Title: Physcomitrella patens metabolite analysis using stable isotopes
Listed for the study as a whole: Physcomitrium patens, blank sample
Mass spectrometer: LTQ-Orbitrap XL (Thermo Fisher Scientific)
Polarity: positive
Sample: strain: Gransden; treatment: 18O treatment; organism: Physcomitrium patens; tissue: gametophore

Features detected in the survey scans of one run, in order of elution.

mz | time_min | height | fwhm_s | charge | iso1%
158.003 | 0.08 | 4.9e5 | 16 | - | -
182.985 | 0.42 | 2.8e5 | 41 | - | -
158.003 | 0.46 | 4.8e5 | 28 | - | -
158.003 | 1.01 | 4.2e5 | 7 | - | -
158.003 | 1.09 | 4.2e5 | 7 | - | -
158.961 | 1.17 | 5.1e5 | 47 | - | -
158.003 | 1.29 | 4.6e5 | 26 | - | -
182.985 | 1.29 | 2.6e5 | 36 | - | -
110.020 | 1.29 | 2.0e5 | 65 | - | -
171.149 | 1.49 | 1.7e5 | 107 | - | -
158.961 | 1.53 | 5.3e5 | 46 | - | -
182.985 | 1.57 | 2.4e5 | 19 | - | -
158.003 | 1.69 | 4.5e5 | 27 | - | -
158.003 | 2.06 | 4.2e5 | 10 | - | -
182.985 | 2.14 | 2.0e5 | 92 | - | -
158.003 | 2.22 | 4.0e5 | 20 | - | -
158.003 | 2.52 | 4.1e5 | 54 | - | -
186.956 | 3.03 | 8.4e5 | 129 | 1 | 4
158.961 | 3.03 | 5.5e5 | 59 | - | -
232.980 | 3.03 | 3.5e5 | 140 | - | -
158.003 | 3.33 | 3.1e5 | 42 | - | -
158.003 | 3.99 | 2.8e5 | 29 | - | -
158.961 | 4.03 | 1.7e5 | 60 | - | -
186.956 | 4.08 | 3.1e5 | 21 | - | -
186.956 | 4.52 | 3.2e5 | 49 | - | -
158.003 | 4.52 | 2.2e5 | 26 | - | -
151.035 | 4.59 | 9.1e6 | 12 | 1 | 11
110.009 | 4.59 | 3.9e6 | 5 | 1 | 12
152.036 | 4.59 | 1.2e6 | 12 | 1 | 7
265.016 | 4.59 | 1.1e6 | 10 | 1 | 22
156.014 | 4.59 | 9.5e5 | 10 | 1 | 3
128.019 | 4.59 | 9.0e5 | 10 | 1 | 10
223.989 | 4.59 | 7.7e5 | 10 | 1 | 26
242.000 | 4.59 | 4.0e5 | 10 | 1 | 20
169.046 | 4.59 | 3.8e5 | 10 | 1 | 5
197.041 | 4.59 | 3.5e5 | 10 | 1 | 9
128.019 | 4.62 | 8.2e5 | 7 | 1 | 11
167.013 | 4.62 | 5.8e5 | 10 | - | -
125.986 | 4.62 | 5.8e5 | 7 | 1 | 2
190.979 | 4.62 | 4.6e5 | 10 | 1 | 5
111.010 | 4.62 | 4.4e5 | 6 | 1 | 5
149.953 | 4.62 | 3.6e5 | 7 | - | -
102.034 | 4.62 | 3.2e5 | 7 | - | -
239.967 | 4.62 | 2.1e5 | 10 | 1 | 8
263.933 | 4.62 | 1.8e5 | 7 | 1 | 11
171.992 | 4.62 | 1.6e5 | 10 | - | -
194.975 | 4.62 | 1.5e5 | 10 | 1 | 4
151.035 | 4.65 | 7.9e6 | 10 | 1 | 13
151.950 | 4.65 | 2.0e5 | 10 | 1 | 9
158.003 | 4.76 | 2.4e5 | 31 | - | -
244.166 | 4.76 | 1.8e5 | 10 | 1 | 10
141.959 | 4.99 | 1.7e5 | 21 | 1 | 2
232.980 | 5.03 | 4.0e5 | 30 | - | -
182.985 | 5.03 | 2.1e5 | 104 | 1 | 5
158.961 | 5.03 | 1.6e5 | 13 | 1 | 2
147.113 | 5.08 | 1.4e6 | 10 | 1 | 6
130.086 | 5.08 | 1.4e5 | 10 | - | -
164.074 | 5.12 | 7.0e5 | 12 | - | -
156.077 | 5.20 | 2.0e5 | 13 | - | -
206.886 | 5.23 | 3.2e6 | 6 | 1 | 2
274.873 | 5.23 | 8.3e5 | 10 | - | -
526.758 | 5.23 | 6.8e5 | 10 | 1 | 6
442.796 | 5.23 | 6.0e5 | 10 | 1 | 5
358.835 | 5.23 | 5.8e5 | 10 | - | -
190.912 | 5.23 | 5.5e5 | 10 | - | -
610.719 | 5.23 | 4.8e5 | 10 | 1 | 5
694.680 | 5.23 | 4.8e5 | 8 | - | -
778.642 | 5.23 | 4.0e5 | 10 | 1 | 20
862.603 | 5.23 | 3.5e5 | 8 | - | -
696.678 | 5.23 | 2.7e5 | 8 | - | -
946.565 | 5.23 | 2.5e5 | 8 | - | -
864.601 | 5.23 | 2.4e5 | 8 | - | -
948.563 | 5.23 | 2.0e5 | 8 | - | -
276.871 | 5.23 | 1.6e5 | 8 | - | -
678.706 | 5.23 | 1.5e5 | 8 | - | -
360.833 | 5.23 | 1.5e5 | 10 | - | -
510.784 | 5.23 | 1.4e5 | 8 | - | -
122.925 | 5.26 | 7.2e6 | 10 | 1 | 1
290.847 | 5.26 | 4.8e6 | 7 | 1 | 3
542.731 | 5.26 | 2.1e6 | 7 | 1 | 6
458.770 | 5.26 | 1.8e6 | 7 | 1 | 5
374.809 | 5.26 | 1.4e6 | 7 | 1 | 4
626.693 | 5.26 | 9.7e5 | 7 | 1 | 5
710.654 | 5.26 | 8.3e5 | 7 | - | -
189.160 | 5.26 | 7.7e5 | 12 | 1 | 9
794.616 | 5.26 | 7.2e5 | 7 | - | -
878.577 | 5.26 | 5.1e5 | 7 | 1 | 21
796.614 | 5.26 | 4.8e5 | 7 | - | -
712.652 | 5.26 | 4.8e5 | 7 | - | -
962.538 | 5.26 | 3.1e5 | 7 | - | -
964.537 | 5.26 | 2.8e5 | 7 | - | -
546.728 | 5.26 | 2.1e5 | 7 | - | -
1046.500 | 5.26 | 1.6e5 | 7 | - | -
294.843 | 5.26 | 1.4e5 | 7 | - | -
754.799 | 5.30 | 3.0e5 | 5 | - | -
212.842 | 5.30 | 3.0e5 | 11 | - | -
672.836 | 5.30 | 2.8e5 | 5 | - | -
296.804 | 5.30 | 2.7e5 | 9 | - | -
380.765 | 5.30 | 2.5e5 | 7 | - | -
464.726 | 5.30 | 2.1e5 | 7 | - | -
